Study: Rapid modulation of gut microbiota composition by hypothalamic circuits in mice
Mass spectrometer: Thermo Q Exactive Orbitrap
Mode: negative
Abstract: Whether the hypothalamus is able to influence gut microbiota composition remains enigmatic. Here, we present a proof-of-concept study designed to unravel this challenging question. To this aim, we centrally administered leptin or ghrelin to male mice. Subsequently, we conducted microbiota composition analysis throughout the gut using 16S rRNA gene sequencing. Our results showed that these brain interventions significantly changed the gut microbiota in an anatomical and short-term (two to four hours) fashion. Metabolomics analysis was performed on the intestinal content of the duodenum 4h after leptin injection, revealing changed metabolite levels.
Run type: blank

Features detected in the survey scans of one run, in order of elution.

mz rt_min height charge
101.9819 0.24 1.9e4 -
112.9824 0.35 4.5e4 -
201.0778 0.40 2.4e4 -
225.9544 0.40 2.4e4 -
181.9005 0.40 2.1e4 -
96.9705 0.46 5.6e4 -
91.0197 0.46 1.9e4 -
61.9752 0.46 1.8e4 -
90.9925 0.51 4.5e4 -
172.0987 0.51 2.1e4 -
247.9890 0.51 2.0e4 -
211.0364 0.51 1.9e4 -
167.0110 0.51 1.7e4 -
112.9830 0.62 5.3e4 -
514.2836 0.62 2.2e4 -
227.0933 0.62 2.0e4 -
236.0054 0.68 2.7e4 -
155.0110 0.68 2.6e4 -
156.0319 0.68 2.2e4 -
164.8404 0.73 2.2e4 -
91.0281 0.79 1.4e5 -
183.0563 0.79 5.7e4 -
91.0205 0.79 3.0e4 -
134.8985 0.79 2.3e4 -
91.0144 0.84 3.7e4 -
90.9863 0.84 2.5e4 -
127.0050 0.84 1.9e4 -
182.9239 0.89 6.8e4 -
450.2859 0.89 3.2e4 -
193.0365 0.89 2.7e4 -
68.0142 0.89 2.5e4 -
112.9560 0.89 2.1e4 -
164.0114 0.89 2.1e4 -
356.1718 0.95 2.1e5 -
205.8403 0.95 1.7e5 -
253.1447 0.95 1.1e5 -
61.9863 0.95 1.1e5 -
90.9934 0.95 3.6e4 -
118.0061 1.00 2.3e5 -
187.0985 1.00 2.1e5 -
163.9093 1.00 2.0e5 -
172.0276 1.00 1.7e5 -
158.8477 1.00 1.6e5 -
207.8375 1.00 1.6e5 -
190.9294 1.00 1.4e5 -
193.8162 1.00 1.3e5 -
116.0367 1.00 1.2e5 -
102.0206 1.00 1.2e5 -
155.8667 1.00 1.1e5 -
223.9004 1.00 1.0e5 -
142.0521 1.00 1.0e5 -
165.9070 1.00 1.0e5 -
157.0517 1.00 9.6e4 -
258.8186 1.00 9.4e4 -
159.0322 1.00 9.2e4 -
203.9374 1.00 9.0e4 -
185.8667 1.00 7.2e4 -
138.9719 1.00 5.8e4 -
110.0261 1.00 5.5e4 -
194.0830 1.00 5.4e4 -
229.9374 1.00 4.0e4 -
119.0363 1.00 3.9e4 -
162.0572 1.00 3.9e4 -
145.0162 1.00 3.4e4 -
187.1095 1.00 3.1e4 -
185.0943 1.00 2.4e4 -
142.0158 1.00 2.0e4 -
203.0572 1.00 2.0e4 -
214.8805 1.06 2.1e5 -
243.8993 1.06 1.8e5 -
165.0204 1.06 1.5e5 -
158.0106 1.06 1.5e5 -
94.9259 1.06 1.4e5 -
191.8558 1.06 1.2e5 -
216.8814 1.06 9.9e4 -
159.8797 1.06 7.1e4 -
122.0009 1.11 1.1e5 -
164.9951 1.11 5.9e4 -
155.8753 1.11 5.1e4 -
175.9823 1.11 4.3e4 -
168.0313 1.11 3.3e4 -
245.9472 1.11 2.7e4 -
153.9827 1.11 1.7e4 -
137.0005 1.17 1.6e5 -
138.0321 1.17 1.0e5 -
247.9174 1.17 8.5e4 -
189.9324 1.17 6.9e4 -
140.0114 1.17 6.3e4 -
279.9604 1.17 5.1e4 -
191.9295 1.17 4.3e4 -
137.9867 1.17 3.4e4 -
201.9069 1.17 2.7e4 -
121.0308 1.22 1.9e5 -
110.9771 1.22 1.6e5 -
357.9380 1.22 1.4e5 -
126.9063 1.22 1.4e5 -
164.9389 1.22 1.1e5 -
142.9251 1.22 9.1e4 -
136.9926 1.22 8.9e4 -
133.9930 1.22 7.8e4 -
